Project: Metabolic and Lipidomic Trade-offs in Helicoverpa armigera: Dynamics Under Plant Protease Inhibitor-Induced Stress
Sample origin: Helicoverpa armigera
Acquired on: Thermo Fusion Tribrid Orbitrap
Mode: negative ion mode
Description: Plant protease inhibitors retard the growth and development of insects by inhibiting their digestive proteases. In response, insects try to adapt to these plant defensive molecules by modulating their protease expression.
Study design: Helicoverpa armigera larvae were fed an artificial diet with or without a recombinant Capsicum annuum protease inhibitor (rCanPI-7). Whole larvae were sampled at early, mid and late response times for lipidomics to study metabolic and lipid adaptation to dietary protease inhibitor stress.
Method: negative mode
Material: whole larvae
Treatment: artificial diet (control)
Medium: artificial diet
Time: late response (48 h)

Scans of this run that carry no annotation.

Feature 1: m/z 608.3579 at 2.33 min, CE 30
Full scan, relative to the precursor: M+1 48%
* 83.020=0.040
* 89.024=0.970
* 142.987=0.055
* 152.996=0.140
* 154.943=0.049
* 238.048=0.065
* 255.266=0.051
* 279.233=1.000
* 350.828=0.056
* 429.370=0.064
* 476.277=0.132
* 485.282=0.190
* 518.289=0.095

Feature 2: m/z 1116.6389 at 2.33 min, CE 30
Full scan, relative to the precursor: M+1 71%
* 78.959=0.064
* 86.901=0.058
* 152.996=0.355
* 223.001=0.086
* 241.012=0.094
* 281.248=0.203
* 288.222=0.066
* 315.048=0.145
* 316.304=0.061
* 333.013=0.074
* 373.999=0.074
* 585.725=0.076
* 597.303=1.000
* 732.919=0.067
* 900.839=0.071
* 910.343=0.065

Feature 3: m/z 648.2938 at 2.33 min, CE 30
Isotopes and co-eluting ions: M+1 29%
* 119.123=0.065
* 128.960=0.393
* 246.233=0.055
* 266.326=0.064
* 279.233=1.000
* 337.930=0.068
* 504.312=0.196

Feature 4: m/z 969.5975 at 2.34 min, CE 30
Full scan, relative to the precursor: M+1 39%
* 79.912=0.105
* 137.865=0.121
* 148.810=0.143
* 148.821=0.243
* 148.831=0.522
* 148.841=0.243
* 148.853=0.222
* 148.862=0.118
* 253.218=0.595
* 279.233=1.000
* 450.264=0.281
* 476.279=0.176
* 599.070=0.119

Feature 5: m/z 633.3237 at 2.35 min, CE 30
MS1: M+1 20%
* 112.985=1.000
* 113.989=0.062
* 239.100=0.021
* 262.796=0.022
* 279.234=0.070
* 280.236=0.087

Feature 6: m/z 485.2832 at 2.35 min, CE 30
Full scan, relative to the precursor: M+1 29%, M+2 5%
* 485.200=0.006
* 485.283=1.000
* 485.347=0.005
* 485.366=0.006

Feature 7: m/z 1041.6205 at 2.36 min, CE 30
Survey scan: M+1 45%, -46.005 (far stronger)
* 89.898=0.032
* 106.867=0.030
* 152.996=1.000
* 163.868=0.031
* 171.007=0.066
* 265.784=0.030
* 287.825=0.037
* 435.252=0.644
* 435.285=0.036
* 522.284=0.176
* 619.798=0.035
* 677.935=0.031
* 770.692=0.038
* 774.944=0.033
* 816.521=0.031

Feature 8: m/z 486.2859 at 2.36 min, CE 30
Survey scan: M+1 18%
* 470.255=0.005
* 486.286=1.000

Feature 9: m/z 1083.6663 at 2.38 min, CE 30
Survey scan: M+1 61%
* 242.080=0.026
* 279.233=1.000
* 504.310=0.458

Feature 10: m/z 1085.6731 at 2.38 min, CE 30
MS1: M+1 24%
* 242.080=0.050
* 243.083=0.029
* 279.233=1.000
* 280.236=0.765
* 281.239=0.226
* 315.310=0.020
* 504.309=0.243
* 505.312=0.385
* 506.316=0.232
* 635.879=0.023

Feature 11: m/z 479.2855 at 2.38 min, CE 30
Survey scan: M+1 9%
* 78.959=0.089
* 152.996=0.189
* 153.999=0.037
* 171.006=0.159
* 172.010=0.027
* 214.048=0.021
* 216.053=0.025
* 279.233=0.272
* 280.236=1.000
* 281.239=0.545
* 282.242=0.737
* 405.261=0.073

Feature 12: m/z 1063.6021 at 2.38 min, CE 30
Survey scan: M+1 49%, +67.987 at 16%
* 279.233=1.000
* 476.278=0.477
* 544.266=0.046
